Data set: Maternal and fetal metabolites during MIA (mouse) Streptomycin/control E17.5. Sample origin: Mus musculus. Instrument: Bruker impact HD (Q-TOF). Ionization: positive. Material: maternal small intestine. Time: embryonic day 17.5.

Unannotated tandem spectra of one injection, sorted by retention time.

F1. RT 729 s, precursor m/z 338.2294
m_z = [79.0526, 81.0691, 95.0845, 97.0918, 111.1161, 132.9978, 137.1353, 153.0533, 173.1226, 184.0725, 185.0413, 205.0245, 237.2284, 243.0185, 285.0989, 289.1197, 296.1884, 296.3337]
height = [66, 100, 63, 76, 80, 56, 88, 54, 80, 98, 56, 66, 73, 98, 59, 56, 80, 63]

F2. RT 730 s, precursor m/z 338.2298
m_z = [79.0552, 83.0482, 85.0668, 95.0857, 126.1012, 134.9921, 152.9749, 153.1205, 155.1068, 167.0357, 171.0016, 180.0760, 184.0783, 191.0044, 263.2532, 315.7002, 328.2153, 336.2560]
height = [69, 80, 97, 80, 74, 71, 74, 89, 74, 69, 83, 71, 91, 91, 86, 100, 80, 83]

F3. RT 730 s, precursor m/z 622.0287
m_z = [161.1361, 245.9389, 337.2767, 338.2792, 339.2904, 340.2921, 475.9943, 540.0048, 545.4993, 558.0149, 601.5186, 602.5200, 618.9066, 619.3613, 619.5314, 620.3793, 620.5281, 622.0272]
height = [5, 5, 14, 6, 11, 5, 5, 7, 5, 4, 13, 10, 6, 14, 8, 13, 6, 100]

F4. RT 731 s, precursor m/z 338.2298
m_z = [81.0692, 93.0697, 104.1072, 149.1349, 153.1263, 157.0165, 177.0517, 181.0487, 184.0381, 191.0020, 196.0746, 213.0438, 221.2243, 245.2384, 258.0587, 259.0768, 265.2649, 271.0602]
height = [92, 100, 78, 62, 84, 70, 68, 89, 73, 97, 62, 97, 65, 65, 73, 76, 73, 70]

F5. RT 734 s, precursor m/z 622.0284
m_z = [243.9402, 245.9357, 337.2682, 339.2862, 340.2830, 353.9711, 393.9838, 413.9781, 477.9953, 539.9832, 558.0170, 601.5171, 619.3123, 619.3657, 619.4910, 619.5351, 620.3687, 622.0281]
height = [5, 4, 4, 9, 4, 4, 4, 4, 5, 5, 6, 6, 7, 16, 4, 4, 5, 100]

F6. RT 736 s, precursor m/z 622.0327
m_z = [195.1498, 218.1536, 248.9125, 337.2729, 339.2946, 455.9790, 457.9824, 475.9834, 540.0120, 591.3627, 601.5262, 602.5230, 602.5450, 619.3596, 619.4633, 619.5276, 620.3658, 622.0299]
height = [4, 4, 4, 12, 8, 5, 4, 5, 4, 5, 11, 5, 5, 45, 4, 16, 10, 100]

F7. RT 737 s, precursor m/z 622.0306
m_z = [204.9806, 248.9795, 250.9135, 263.2556, 278.1131, 337.2728, 339.2961, 475.9961, 477.9904, 539.9980, 573.3557, 601.5245, 602.5150, 618.4093, 618.4951, 619.3704, 620.3648, 622.0323]
height = [4, 5, 4, 4, 4, 5, 4, 5, 6, 5, 4, 12, 8, 4, 4, 20, 9, 100]

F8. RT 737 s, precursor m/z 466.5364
m_z = [85.0999, 150.0306, 168.1488, 226.0680, 242.2410, 243.2889, 248.0961, 297.0681, 298.8667, 337.2832, 381.2161, 382.1560, 422.7106, 432.2111, 455.3269, 464.3174, 464.4019, 466.5368]
height = [2, 3, 3, 2, 3, 2, 4, 3, 4, 2, 2, 2, 3, 2, 3, 3, 3, 100]

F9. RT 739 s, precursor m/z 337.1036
m_z = [80.9508, 119.0869, 157.0194, 174.9900, 181.0609, 184.0768, 191.8923, 206.1927, 291.2602, 292.8443, 300.8188, 305.9313, 319.2810, 321.3098, 330.8914, 333.8615, 334.1762, 335.2157]
height = [57, 91, 100, 77, 54, 60, 51, 60, 71, 46, 69, 37, 31, 63, 74, 63, 66, 63]

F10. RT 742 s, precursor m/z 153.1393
m_z = [124.0872, 153.1373]
height = [7, 100]

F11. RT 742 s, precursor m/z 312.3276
m_z = [115.9501, 198.8484, 214.8774, 270.2785, 290.0475, 294.3114, 310.2862, 312.3237]
height = [10, 6, 11, 14, 6, 6, 9, 100]

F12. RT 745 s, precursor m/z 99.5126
m_z = [88.0037, 97.0100, 97.1008, 98.0083]
height = [28, 100, 12, 27]

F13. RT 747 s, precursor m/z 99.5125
m_z = [79.0024, 87.9995, 89.0024, 97.0111]
height = [28, 26, 25, 100]

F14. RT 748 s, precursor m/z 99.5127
m_z = [97.0110, 98.0080, 99.5122]
height = [100, 15, 48]

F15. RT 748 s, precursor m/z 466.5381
m_z = [90.9784, 127.0386, 129.0755, 140.9908, 187.0277, 203.0338, 205.0763, 239.1526, 242.2762, 244.2606, 280.9948, 317.3268, 346.3626, 421.3516, 437.3177, 443.3045, 464.3047, 466.5317]
height = [2, 2, 2, 3, 2, 2, 2, 2, 2, 2, 3, 2, 2, 2, 2, 3, 4, 100]

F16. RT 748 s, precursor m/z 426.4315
m_z = [120.0773, 180.9138, 205.1174, 226.2541, 226.2857, 227.1994, 241.0429, 244.2652, 245.2632, 284.8164, 339.1884, 361.8235, 362.3661, 367.2063, 385.2438, 408.7595, 424.5045, 426.4333]
height = [6, 5, 8, 16, 6, 13, 5, 49, 31, 5, 8, 9, 7, 7, 9, 6, 15, 100]

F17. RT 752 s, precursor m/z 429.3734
m_z = [80.9478, 86.0953, 110.1043, 148.0452, 149.0969, 165.0906, 224.0215, 233.1534, 258.8815, 275.2077, 335.6897, 342.7807, 352.9868, 357.2011, 427.2542, 427.3034, 427.4295, 429.3767]
height = [7, 8, 10, 8, 7, 47, 7, 7, 7, 9, 7, 8, 9, 12, 9, 52, 12, 100]

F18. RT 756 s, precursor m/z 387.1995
m_z = [80.9473, 82.9443, 111.1192, 117.9651, 134.9930, 219.8767, 271.1068, 284.1028, 302.9627, 320.9229, 329.3279, 339.3542, 363.8265, 385.1226, 385.1768, 385.2531, 385.2953, 387.2014]
height = [25, 14, 10, 10, 9, 10, 12, 11, 12, 9, 17, 14, 10, 14, 11, 69, 34, 100]

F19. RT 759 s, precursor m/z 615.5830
m_z = [87.0420, 147.1190, 149.9941, 161.0229, 245.9385, 278.9403, 429.2649, 434.2737, 508.7746, 515.3001, 528.6144, 568.9116, 569.2582, 572.0265, 611.8943, 612.3941, 613.4130, 615.5801]
height = [4, 3, 3, 2, 5, 2, 2, 3, 3, 3, 2, 3, 2, 2, 12, 9, 3, 100]

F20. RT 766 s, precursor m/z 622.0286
m_z = [166.8031, 175.1478, 204.9695, 245.9321, 267.9403, 268.9886, 273.1804, 286.8305, 287.9481, 314.9768, 330.0155, 393.9706, 532.3043, 619.3054, 619.3637, 620.2507, 620.3719, 622.0294]
height = [4, 3, 3, 3, 3, 4, 3, 3, 5, 3, 3, 4, 3, 4, 38, 5, 16, 100]

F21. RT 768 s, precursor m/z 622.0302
m_z = [87.0430, 168.0176, 168.8572, 186.9737, 190.9031, 212.9173, 235.1835, 245.9331, 247.9350, 329.9570, 393.9686, 475.9968, 476.6635, 540.0146, 567.3292, 619.3622, 620.3873, 622.0291]
height = [6, 5, 3, 3, 8, 4, 4, 6, 5, 4, 4, 5, 4, 12, 4, 32, 6, 100]

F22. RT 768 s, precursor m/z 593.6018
m_z = [108.0853, 117.0905, 142.9380, 233.1691, 309.3279, 310.3089, 311.3119, 327.3385, 511.2725, 575.5930, 593.6000]
height = [8, 10, 9, 5, 21, 100, 26, 19, 7, 6, 73]

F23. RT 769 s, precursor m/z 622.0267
m_z = [81.0293, 190.8980, 208.9095, 227.8079, 229.9249, 246.9194, 302.8337, 329.9571, 475.9854, 477.9799, 515.3155, 573.3664, 618.9193, 619.3627, 619.4363, 620.3707, 620.4284, 622.0278]
height = [4, 6, 7, 4, 4, 4, 4, 4, 4, 5, 5, 6, 4, 23, 6, 26, 5, 100]

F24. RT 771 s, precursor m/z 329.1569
m_z = [87.0446, 115.9663, 162.9065, 217.8880, 230.8852, 235.8926, 253.9112, 262.8911, 263.8941, 276.1882, 279.9043, 280.8891, 281.9001, 282.9042, 284.8133, 286.9063, 327.1880, 329.1570]
height = [8, 10, 13, 14, 11, 9, 21, 16, 42, 11, 11, 9, 28, 9, 13, 16, 9, 100]

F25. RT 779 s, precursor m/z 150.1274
m_z = [94.0640, 128.9687, 133.0796, 134.0929, 135.1076, 146.9766, 150.1294]
height = [10, 12, 11, 12, 10, 12, 100]

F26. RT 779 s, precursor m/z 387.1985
m_z = [96.0550, 136.9695, 157.1408, 172.1521, 175.1111, 181.9740, 231.0676, 248.9124, 295.1877, 339.3481, 341.1863, 343.7740, 362.8109, 362.8769, 385.1529, 385.2604, 385.2921, 387.2008]
height = [6, 8, 6, 9, 7, 8, 7, 9, 6, 5, 19, 6, 6, 6, 9, 32, 37, 100]

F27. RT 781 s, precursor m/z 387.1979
m_z = [80.9470, 135.0048, 170.1549, 171.8030, 184.8822, 187.0330, 220.8455, 249.1821, 270.0382, 283.1541, 296.7842, 317.1316, 325.9598, 341.1969, 342.7713, 385.2546, 385.2877, 387.2010]
height = [24, 5, 5, 9, 5, 7, 4, 5, 5, 6, 5, 6, 5, 6, 5, 37, 15, 100]

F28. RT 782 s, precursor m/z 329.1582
m_z = [116.9730, 135.0025, 158.9608, 162.9123, 214.1510, 228.8890, 230.8887, 235.8948, 236.8923, 240.8754, 253.9202, 255.9069, 263.8940, 281.9056, 283.1548, 286.9049, 322.0612, 329.1562]
height = [8, 10, 14, 19, 10, 8, 9, 8, 8, 11, 11, 13, 26, 34, 8, 38, 11, 100]

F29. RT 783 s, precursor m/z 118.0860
m_z = [112.9546, 118.0864]
height = [3, 100]

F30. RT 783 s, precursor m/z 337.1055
m_z = [125.0948, 171.0360, 175.1276, 184.8896, 207.1008, 219.0678, 235.1349, 239.0946, 251.9769, 277.1463, 313.9898, 335.1242, 335.1694, 335.2147, 335.2635, 335.3109, 337.1052]
height = [10, 7, 9, 9, 9, 7, 8, 14, 11, 8, 12, 7, 6, 12, 9, 10, 100]

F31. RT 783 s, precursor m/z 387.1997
m_z = [80.9477, 82.9430, 93.0732, 97.1000, 175.9902, 183.9658, 247.8844, 320.9939, 327.1327, 339.3547, 341.1669, 342.7518, 348.7135, 353.1696, 359.2031, 385.2265, 385.2635, 387.2033]
height = [9, 6, 7, 9, 7, 6, 7, 9, 7, 15, 9, 16, 7, 6, 10, 5, 65, 100]

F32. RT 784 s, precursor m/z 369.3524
m_z = [81.0707, 107.0850, 115.9708, 135.1203, 147.1147, 148.1198, 161.1319, 193.2015, 201.1626, 203.1800, 215.1851, 229.1936, 243.2189, 247.2475, 249.2506, 284.8182, 337.7209, 369.3496]
height = [7, 4, 4, 6, 15, 6, 8, 5, 4, 5, 4, 8, 5, 6, 6, 4, 4, 100]

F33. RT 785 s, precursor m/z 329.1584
m_z = [90.9811, 105.0019, 119.9495, 162.9063, 187.0937, 194.8749, 236.8946, 240.2671, 245.1175, 258.8750, 263.8897, 264.8925, 270.1075, 275.2044, 291.2147, 302.0388, 313.6931, 329.1585]
height = [8, 7, 7, 10, 9, 8, 7, 9, 8, 7, 14, 6, 12, 8, 8, 8, 7, 100]

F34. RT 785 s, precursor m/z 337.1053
m_z = [83.0336, 97.0637, 97.1008, 147.9194, 184.2157, 189.1242, 193.0986, 195.0296, 210.0811, 277.2621, 294.9853, 295.8045, 296.3251, 321.3097, 335.1697, 335.2107, 337.1029]
height = [7, 4, 5, 6, 4, 4, 7, 7, 7, 5, 7, 6, 6, 8, 5, 10, 100]

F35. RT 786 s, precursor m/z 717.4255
m_z = [87.0445, 151.1134, 162.9092, 184.0741, 193.1562, 228.1547, 282.2942, 441.2190, 457.2907, 476.3049, 497.2779, 498.1208, 498.2838, 499.2911, 546.9998, 714.6005, 715.4563, 717.4281]
height = [16, 7, 4, 10, 6, 4, 4, 15, 4, 4, 73, 4, 27, 6, 4, 5, 5, 100]

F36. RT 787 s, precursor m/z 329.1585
m_z = [83.0887, 112.1182, 117.9566, 118.9690, 132.9884, 159.1060, 193.1182, 225.8927, 229.8569, 232.8463, 263.9023, 274.2406, 281.9073, 282.9016, 286.9123, 310.3090, 327.2359, 329.1571]
height = [9, 7, 8, 7, 7, 9, 9, 7, 9, 8, 17, 7, 10, 8, 9, 11, 10, 100]

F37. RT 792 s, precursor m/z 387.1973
m_z = [133.9329, 158.9640, 162.0014, 214.0124, 238.2207, 259.2453, 340.8053, 341.2011, 342.1345, 342.1921, 344.7508, 344.8826, 358.0529, 362.8266, 370.0291, 385.1841, 385.2580, 387.1970]
height = [7, 7, 6, 7, 6, 7, 6, 12, 7, 6, 7, 9, 7, 13, 7, 6, 41, 100]

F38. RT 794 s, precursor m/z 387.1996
m_z = [80.9465, 82.9458, 107.0852, 115.9625, 157.0994, 187.1458, 190.8967, 205.9783, 259.1166, 261.0264, 284.8000, 286.9955, 295.1960, 341.1862, 375.3140, 385.1932, 385.2573, 387.1968]
height = [7, 9, 7, 8, 7, 6, 7, 7, 8, 7, 11, 6, 8, 14, 10, 14, 32, 100]

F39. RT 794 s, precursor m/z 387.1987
m_z = [80.9505, 107.0318, 107.9656, 123.1160, 165.7963, 206.9916, 231.2930, 280.0014, 299.0046, 299.0517, 320.1203, 341.1929, 342.2249, 361.8230, 369.2351, 379.8285, 385.2533, 387.1964]
height = [12, 5, 5, 9, 5, 5, 5, 5, 5, 5, 6, 13, 8, 6, 8, 6, 21, 100]

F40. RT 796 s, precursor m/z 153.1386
m_z = [85.0541, 111.0611, 153.1365]
height = [11, 16, 100]

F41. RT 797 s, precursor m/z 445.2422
m_z = [107.9688, 156.0405, 184.0776, 276.0687, 284.8136, 295.1538, 315.1291, 332.1386, 332.7892, 340.1863, 400.2365, 410.0073, 423.7943, 424.7374, 443.1775, 443.2913, 443.3322, 445.2448]
height = [11, 7, 5, 6, 8, 6, 5, 5, 5, 6, 6, 6, 10, 7, 6, 16, 25, 100]

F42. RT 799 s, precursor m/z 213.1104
m_z = [130.0863, 195.1395, 213.1096]
height = [40, 7, 100]

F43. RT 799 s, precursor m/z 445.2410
m_z = [90.9780, 107.9657, 115.9669, 119.9486, 145.0279, 226.9628, 271.0996, 275.0420, 276.8656, 313.0694, 327.8357, 413.7586, 416.9274, 423.7818, 443.2747, 443.3338, 443.7037, 445.2430]
height = [8, 6, 5, 5, 6, 7, 6, 5, 6, 5, 6, 7, 7, 7, 5, 29, 6, 100]

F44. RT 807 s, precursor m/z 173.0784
m_z = [101.0739, 112.0754, 133.9404, 135.0758, 139.0706, 145.0687, 151.9453, 156.9271, 159.0782, 173.0793]
height = [18, 11, 10, 5, 10, 9, 8, 8, 14, 100]

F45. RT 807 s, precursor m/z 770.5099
m_z = [87.0447, 120.9625, 164.0062, 182.0043, 184.0702, 213.0096, 279.2766, 399.2389, 625.5072, 626.5286, 628.5261, 629.5099, 727.4635, 728.4741, 767.5518, 768.5457, 768.7509, 770.5123]
height = [6, 15, 15, 6, 10, 8, 8, 7, 10, 6, 7, 13, 22, 11, 6, 10, 8, 100]

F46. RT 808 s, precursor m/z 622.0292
m_z = [87.0455, 200.1225, 203.1158, 282.2798, 349.2845, 366.9832, 373.9652, 475.9958, 477.9908, 524.1703, 540.0056, 573.3729, 618.5091, 619.3693, 619.4310, 619.4993, 620.3680, 622.0278]
height = [8, 11, 6, 7, 6, 5, 6, 6, 8, 6, 7, 10, 7, 73, 15, 8, 35, 100]

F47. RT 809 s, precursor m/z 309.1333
m_z = [80.9463, 82.9459, 90.9227, 97.0679, 138.9141, 140.9052, 142.9001, 181.0505, 226.0235, 237.1155, 244.0755, 248.9989, 258.0417, 267.1784, 270.2751, 307.1906, 309.1323]
height = [17, 11, 8, 16, 9, 9, 9, 6, 9, 7, 12, 10, 15, 11, 27, 9, 100]

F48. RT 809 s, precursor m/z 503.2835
m_z = [80.9364, 189.0930, 193.1317, 242.3027, 343.0162, 373.9618, 397.4193, 457.2850, 458.2909, 459.2782, 471.7491, 499.9164, 500.2958, 500.5385, 501.3040, 501.3313, 501.3672, 503.2874]
height = [4, 5, 6, 5, 6, 5, 5, 6, 6, 5, 5, 4, 6, 5, 6, 13, 10, 100]

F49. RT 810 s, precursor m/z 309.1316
m_z = [82.9429, 95.0846, 142.9034, 144.1025, 148.1243, 179.0408, 193.1270, 270.2356, 283.8876, 307.2284, 309.1316]
height = [7, 8, 8, 6, 8, 4, 10, 8, 6, 5, 100]

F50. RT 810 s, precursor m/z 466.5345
m_z = [83.0843, 160.9644, 202.1662, 217.0717, 239.1414, 240.8782, 242.2794, 244.2641, 270.3219, 350.6777, 385.1534, 413.1848, 417.2525, 424.3278, 434.1938, 440.8283, 463.6960, 466.5357]
height = [3, 2, 4, 3, 2, 3, 3, 3, 2, 2, 3, 3, 2, 3, 3, 2, 3, 100]

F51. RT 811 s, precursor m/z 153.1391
m_z = [111.0883, 153.1394]
height = [7, 100]

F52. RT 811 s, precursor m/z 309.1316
m_z = [85.0984, 95.0869, 96.9209, 138.9046, 140.0734, 140.9602, 155.0616, 158.9910, 169.1012, 180.9570, 202.8678, 205.1183, 239.8574, 242.8587, 268.7673, 307.1529, 307.2304, 309.1320]
height = [9, 11, 8, 9, 18, 7, 12, 9, 11, 14, 13, 12, 5, 11, 8, 9, 19, 100]

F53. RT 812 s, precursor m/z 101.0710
m_z = [89.0018, 98.0079, 99.0067, 101.0705]
height = [9, 22, 11, 100]

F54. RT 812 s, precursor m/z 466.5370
m_z = [81.0700, 89.0609, 113.0002, 127.1474, 239.1457, 244.2619, 263.1139, 268.2505, 272.2138, 272.2922, 293.1474, 294.8579, 307.1060, 336.3398, 353.1448, 424.9859, 444.1431, 466.5373]
height = [4, 3, 3, 8, 3, 4, 5, 6, 5, 6, 4, 3, 4, 5, 4, 4, 5, 100]

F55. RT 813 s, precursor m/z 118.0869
m_z = [94.9429, 118.0860]
height = [4, 100]

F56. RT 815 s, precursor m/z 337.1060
m_z = [79.0549, 80.9483, 83.0870, 97.1024, 108.0922, 136.1188, 149.0887, 170.9818, 174.1410, 191.9871, 199.1466, 235.1800, 296.1593, 304.3144, 335.1482, 335.2096, 335.2560, 337.1084]
height = [13, 9, 9, 10, 11, 9, 11, 9, 14, 11, 15, 11, 10, 9, 30, 13, 10, 100]

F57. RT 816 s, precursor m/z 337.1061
m_z = [79.0498, 95.0856, 114.8389, 121.0622, 142.9761, 160.0213, 170.9542, 179.0739, 200.1160, 206.1603, 226.0902, 236.0609, 254.2564, 298.6869, 315.1940, 335.1454, 335.2541, 337.1089]
height = [16, 13, 18, 18, 10, 11, 11, 12, 11, 16, 9, 13, 14, 15, 15, 15, 10, 100]

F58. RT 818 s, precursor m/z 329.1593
m_z = [83.0849, 107.9722, 162.9012, 163.1506, 174.9948, 228.8987, 233.8973, 246.9063, 262.8914, 263.8730, 264.8833, 271.9084, 281.8983, 283.1466, 286.9026, 294.1663, 327.2607, 329.1605]
height = [7, 8, 10, 8, 7, 9, 11, 7, 7, 10, 10, 8, 20, 12, 8, 9, 13, 100]

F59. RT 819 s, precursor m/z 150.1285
m_z = [135.0673, 150.1285]
height = [5, 100]

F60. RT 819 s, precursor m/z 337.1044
m_z = [90.9727, 139.1069, 140.9855, 159.0134, 185.0423, 193.0829, 205.0161, 205.0907, 209.1531, 217.0453, 223.0958, 252.1015, 269.0335, 280.8013, 335.0472, 335.1660, 335.2137, 337.1063]
height = [10, 8, 12, 9, 10, 7, 8, 7, 9, 9, 8, 9, 9, 8, 8, 8, 12, 100]

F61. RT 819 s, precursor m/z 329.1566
m_z = [80.9467, 90.9526, 90.9782, 139.0775, 152.1023, 214.1908, 219.8789, 233.8467, 241.8775, 251.1278, 263.8901, 264.8919, 281.9050, 284.1532, 286.9076, 304.6844, 307.9601, 329.1558]
height = [5, 5, 10, 7, 7, 6, 5, 5, 7, 5, 18, 6, 9, 7, 5, 5, 7, 100]

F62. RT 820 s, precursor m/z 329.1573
m_z = [117.9564, 158.9620, 177.9894, 194.8800, 212.8748, 213.8792, 235.8861, 240.8722, 245.8797, 262.9025, 263.8924, 266.8849, 281.9035, 283.8868, 288.7144, 304.8557, 309.2591, 329.1573]
height = [8, 9, 12, 11, 10, 9, 18, 8, 9, 14, 55, 10, 20, 9, 19, 11, 10, 100]

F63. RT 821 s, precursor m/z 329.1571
m_z = [90.9739, 97.1013, 158.9665, 188.0711, 190.9010, 212.8813, 222.8631, 229.0815, 229.8979, 231.8887, 240.8842, 253.9117, 258.8807, 263.8809, 281.9060, 283.1447, 304.9940, 327.2204]
height = [55, 81, 53, 53, 45, 60, 49, 49, 64, 51, 45, 91, 60, 87, 100, 89, 60, 45]

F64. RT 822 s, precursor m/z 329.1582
m_z = [117.9630, 136.0625, 158.9628, 162.9041, 193.0332, 195.1190, 235.9007, 236.9001, 240.8761, 242.0607, 255.9090, 258.8842, 263.8949, 264.8807, 265.8865, 281.9099, 284.8102, 329.1572]
height = [6, 6, 9, 8, 7, 6, 8, 7, 9, 8, 7, 6, 9, 11, 6, 19, 10, 100]

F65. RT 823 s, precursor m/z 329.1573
m_z = [90.9721, 146.0314, 158.9639, 162.9123, 233.0990, 240.8772, 245.8759, 263.8929, 265.8800, 279.9046, 282.8355, 283.8970, 285.0991, 285.9024, 287.3206, 295.2260, 304.9231, 329.1560]
height = [11, 9, 15, 10, 6, 17, 16, 71, 9, 8, 7, 8, 8, 8, 11, 8, 9, 100]

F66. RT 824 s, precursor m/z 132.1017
m_z = [86.0958, 89.0516, 98.0053, 103.9530, 109.0253, 111.0213, 115.9663, 117.9532, 121.9603, 132.1056]
height = [100, 26, 32, 16, 52, 25, 24, 22, 18, 55]

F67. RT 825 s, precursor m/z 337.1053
m_z = [167.9203, 183.0228, 191.9084, 207.1422, 212.0297, 225.0210, 242.8414, 270.9822, 291.2601, 297.0591, 303.3075, 317.1330, 319.2457, 334.6782, 335.2262, 337.1069]
height = [9, 6, 7, 7, 6, 6, 9, 7, 7, 6, 7, 7, 7, 6, 16, 100]

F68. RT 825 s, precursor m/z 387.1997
m_z = [80.9479, 82.9430, 168.0651, 181.0943, 217.0738, 217.8896, 218.9225, 219.0630, 266.2493, 268.9841, 295.1855, 318.2486, 341.1874, 344.9632, 379.8385, 385.2563, 385.2934, 387.1976]
height = [9, 4, 4, 6, 5, 4, 4, 6, 4, 5, 5, 4, 12, 5, 5, 34, 16, 100]

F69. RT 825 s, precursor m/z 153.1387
m_z = [100.0159, 153.1378]
height = [10, 100]

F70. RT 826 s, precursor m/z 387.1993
m_z = [130.1272, 135.9681, 190.9726, 205.0023, 215.0015, 216.9169, 239.2408, 257.9163, 269.1513, 283.1459, 285.1269, 299.3648, 329.0284, 339.3533, 341.1975, 385.2587, 385.2888, 387.1983]
height = [5, 3, 5, 3, 3, 3, 3, 3, 4, 3, 3, 6, 4, 4, 12, 28, 12, 100]

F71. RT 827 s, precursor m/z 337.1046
m_z = [95.0880, 115.9635, 134.0130, 156.9993, 161.0833, 168.0508, 186.8819, 189.0085, 215.0170, 231.0070, 245.0330, 249.1449, 296.3054, 299.1216, 335.1850, 335.2346, 337.1064]
height = [8, 15, 9, 13, 7, 9, 11, 12, 7, 11, 8, 11, 9, 11, 9, 15, 100]

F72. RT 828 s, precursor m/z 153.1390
m_z = [95.0832, 120.0251, 153.1376]
height = [11, 12, 100]

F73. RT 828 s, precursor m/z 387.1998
m_z = [82.9470, 83.0905, 164.1444, 175.9341, 184.8859, 233.0377, 249.0820, 295.1668, 319.2191, 326.7361, 341.2007, 344.9572, 370.9193, 375.8690, 385.1913, 385.2581, 385.3023, 387.2012]
height = [5, 5, 6, 7, 5, 5, 5, 8, 9, 5, 15, 7, 7, 5, 6, 44, 31, 100]

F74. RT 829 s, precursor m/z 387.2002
m_z = [149.0255, 168.0024, 175.0817, 176.9784, 219.0927, 221.0869, 239.2451, 241.1108, 252.1407, 265.2572, 276.9886, 283.1546, 322.9895, 341.1986, 346.9704, 385.2610, 385.2995, 387.1992]
height = [6, 6, 8, 6, 6, 7, 13, 6, 7, 19, 10, 12, 8, 19, 8, 50, 11, 100]
